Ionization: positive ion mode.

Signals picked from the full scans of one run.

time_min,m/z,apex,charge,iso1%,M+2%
0.54,248.958,1.6e4,-,-,-
0.54,218.103,1.3e4,-,-,-
0.54,385.139,1.1e4,-,-,-
0.54,351.024,9.8e3,-,-,-
0.54,222.037,8.5e3,-,-,-
0.54,210.018,1.8e4,-,-,-
0.54,209.055,1.5e4,-,-,-
0.54,431.041,1.5e4,-,-,-
0.54,211.104,1.5e4,-,-,-
0.54,150.980,1.2e4,-,-,-
0.54,331.046,1.2e4,-,-,-
0.54,96.007,1.1e4,-,-,-
0.54,390.987,1.1e4,-,-,-
0.54,186.112,8.9e3,-,-,-
0.54,181.009,8.6e3,-,-,-
0.54,375.230,7.8e3,-,-,-
0.54,126.091,6.0e3,-,-,-
0.54,207.980,5.8e3,-,-,-
0.54,287.017,5.6e3,-,-,-
0.54,212.959,4.4e3,-,-,-
0.54,317.217,4.4e3,-,-,-
0.54,225.038,3.9e3,-,-,-
0.54,146.092,3.8e3,-,-,-
0.54,298.035,3.7e3,-,-,-
0.54,300.191,3.7e3,-,-,-
0.54,373.171,3.6e3,-,-,-
0.54,84.080,3.6e3,-,-,-
0.54,105.512,3.1e3,-,-,-
0.55,275.124,1.6e4,-,-,-
0.55,302.125,1.3e4,-,-,-
0.55,216.086,1.2e4,-,-,-
0.55,331.042,1.1e4,-,-,-
0.55,112.050,8.0e3,-,-,-
0.55,368.992,5.3e3,-,-,-
0.55,303.202,5.0e3,-,-,-
0.55,192.157,4.7e3,-,-,-
0.55,318.094,4.7e3,-,-,-
0.55,451.053,4.2e3,-,-,-
0.55,331.208,4.1e3,-,-,-
0.55,272.119,3.9e3,-,-,-
0.55,96.509,3.5e3,-,-,-
0.55,244.117,1.2e4,-,-,-
0.55,304.956,1.1e4,1,20,-
0.55,141.102,7.5e3,-,-,-
0.55,173.012,6.6e3,-,-,-
0.55,373.069,3.9e3,-,-,-
0.55,260.050,3.8e3,-,-,-
0.55,446.993,3.5e3,-,-,-
0.55,304.153,3.4e3,-,-,-
0.55,329.191,3.3e3,-,-,-
0.56,237.027,2.2e4,-,-,-
0.56,201.006,2.1e4,-,-,-
0.56,152.003,2.1e4,-,-,-
0.56,252.988,2.1e4,-,-,-
0.56,110.011,2.0e4,-,-,-
0.56,226.961,1.9e4,-,-,-
0.56,110.974,1.7e4,-,-,-
0.56,188.021,1.4e4,-,-,-
0.56,136.024,1.2e4,-,-,-
0.56,309.049,1.1e4,-,-,-
0.56,250.125,9.2e3,-,-,-
0.56,315.021,8.9e3,-,-,-
0.56,343.022,7.5e3,-,-,-
0.56,387.045,6.6e3,-,-,-
0.56,346.998,6.2e3,-,-,-
0.56,154.034,5.2e3,-,-,-
0.56,322.966,4.2e3,-,-,-
0.56,472.980,4.0e3,-,-,-
0.56,145.048,3.4e3,-,-,-
0.56,502.986,3.2e3,-,-,-
0.56,356.036,1.6e4,-,-,-
0.56,338.180,1.1e4,1,16,-
0.56,281.147,1.1e4,-,-,-
0.56,172.041,5.1e3,-,-,-
0.56,424.995,4.3e3,-,-,-
0.56,270.999,4.3e3,-,-,-
0.56,378.017,4.2e3,-,-,-
0.56,294.014,3.2e3,-,-,-
0.57,374.043,5.4e3,-,-,-
0.57,285.981,1.6e4,-,-,-
0.57,288.200,1.2e4,-,-,-
0.57,435.027,1.2e4,-,-,-
0.57,102.054,7.7e3,-,-,-
0.57,335.058,6.2e3,-,-,-
0.57,96.044,5.6e3,-,-,-
0.57,524.057,4.7e3,-,-,-
0.57,406.141,4.7e3,-,-,-
0.57,270.003,4.3e3,-,-,-
0.57,302.969,3.7e3,-,-,-
0.57,106.048,3.4e3,-,-,-
0.58,87.026,2.0e4,-,-,-
0.58,285.978,1.6e4,-,-,-
0.58,288.204,1.6e4,-,-,-
0.58,321.078,1.2e4,-,-,-
0.58,359.036,7.0e3,-,-,-
0.58,218.034,6.6e3,-,-,-
0.58,105.037,6.4e3,-,-,-
0.58,353.027,6.3e3,-,-,-
0.59,234.012,2.2e4,1,12,-
0.59,422.018,7.9e3,-,-,-
0.59,265.023,1.9e4,-,-,-
0.59,199.107,1.3e4,-,-,-
0.59,308.064,7.7e3,-,-,-
0.59,460.080,7.0e3,1,18,-
0.59,340.015,6.8e3,-,-,-
0.59,322.045,6.2e3,-,-,-
0.59,249.046,4.1e3,-,-,-
0.59,316.053,3.5e3,2,48,-
0.60,241.080,5.7e3,-,-,-
0.60,298.506,5.2e3,2,23,-
0.60,410.002,3.2e3,-,-,-
0.60,193.003,2.3e4,-,-,-
0.60,311.030,2.0e4,1,14,-
0.60,374.026,1.8e4,1,20,-
0.60,120.019,9.5e3,-,-,-
0.60,94.040,6.3e3,-,-,-
0.60,341.058,5.2e3,-,-,-
0.60,401.060,4.8e3,-,-,-
0.60,393.084,4.2e3,-,-,-
0.60,138.671,3.9e3,-,-,-
0.60,208.974,3.7e3,-,-,-
0.60,327.001,3.6e3,-,-,-
0.60,207.017,3.5e3,-,-,-
0.61,237.989,1.3e4,-,-,-
0.61,295.062,1.0e4,-,-,-
0.61,236.970,8.4e3,-,-,-
0.61,117.518,7.6e3,-,-,-
0.61,108.512,6.0e3,-,-,-
0.61,239.006,5.1e3,-,-,-
0.61,88.000,4.1e3,-,-,-
0.61,292.001,3.5e3,-,-,-
0.61,177.024,3.3e3,-,-,-
0.62,139.987,4.3e3,-,-,-
0.62,332.073,5.1e3,-,-,-
0.62,296.123,4.8e3,-,-,-
0.62,136.062,4.2e3,-,-,-
0.63,193.929,3.7e3,-,-,-
0.63,170.014,3.5e3,-,-,-
0.63,195.965,1.0e4,-,-,-
0.63,214.917,6.5e3,-,-,-
0.63,154.988,4.6e3,-,-,-
0.63,105.110,4.5e3,-,-,-
0.63,218.151,3.6e3,-,-,-
0.63,152.001,3.2e3,-,-,-
0.64,156.076,8.8e3,-,-,-
0.64,547.282,5.7e3,1,32,-
0.64,319.139,3.6e3,-,-,-
0.65,294.101,1.0e4,-,-,-
0.65,312.112,6.5e3,-,-,-
0.67,329.182,2.0e4,1,16,-
0.67,281.020,5.7e3,-,-,-
0.67,246.154,4.5e3,-,-,-
0.67,255.003,1.1e4,2,21,-
0.67,125.516,8.7e3,-,-,-
0.67,227.136,5.6e3,-,-,-
0.67,316.151,4.6e3,-,-,-
0.67,346.125,4.6e3,-,-,-
0.67,276.089,4.6e3,-,-,-
0.67,360.139,4.0e3,-,-,-
0.67,432.959,3.5e3,-,-,-
0.67,329.037,3.4e3,-,-,-
0.68,181.019,1.9e4,2,16,-
0.68,135.029,1.1e4,-,-,-
0.68,275.073,7.4e3,-,-,-
0.68,304.047,7.3e3,-,-,-
0.68,116.511,6.9e3,-,-,-
0.68,313.016,5.8e3,-,-,-
0.68,253.981,5.2e3,-,-,-
0.68,403.983,3.7e3,-,-,-
0.68,478.941,3.2e3,-,-,-
0.68,278.556,3.2e3,-,-,-
0.68,181.022,2.0e4,-,-,-
0.68,487.019,1.8e4,1,19,-
0.68,418.002,1.7e4,-,-,-
0.68,250.025,1.7e4,-,-,-
0.68,426.080,1.5e4,1,25,-
0.68,358.995,1.5e4,-,-,-
0.68,258.110,1.5e4,-,-,-
0.68,221.014,1.4e4,1,20,13
0.68,389.024,1.4e4,1,18,-
0.68,494.032,1.2e4,-,-,-
0.68,455.950,1.2e4,1,16,-
0.68,248.030,1.1e4,2,24,-
0.68,495.049,1.1e4,-,-,-
0.68,336.003,1.1e4,-,-,-
0.68,350.056,1.0e4,-,-,-
0.68,229.973,9.0e3,-,-,-
0.68,209.021,8.8e3,-,-,-
0.68,315.049,8.6e3,-,-,-
0.68,533.001,8.2e3,-,-,-
0.68,456.084,8.1e3,1,37,-
0.68,440.994,7.2e3,-,-,-
0.68,198.023,6.9e3,-,-,-
0.68,525.984,6.4e3,1,19,-
0.68,306.974,6.0e3,-,-,-
0.68,373.050,5.3e3,-,-,-
0.68,291.050,5.2e3,-,-,-
0.68,331.198,4.9e3,-,-,-
0.68,239.050,4.6e3,-,-,-
0.68,134.521,4.0e3,-,-,-
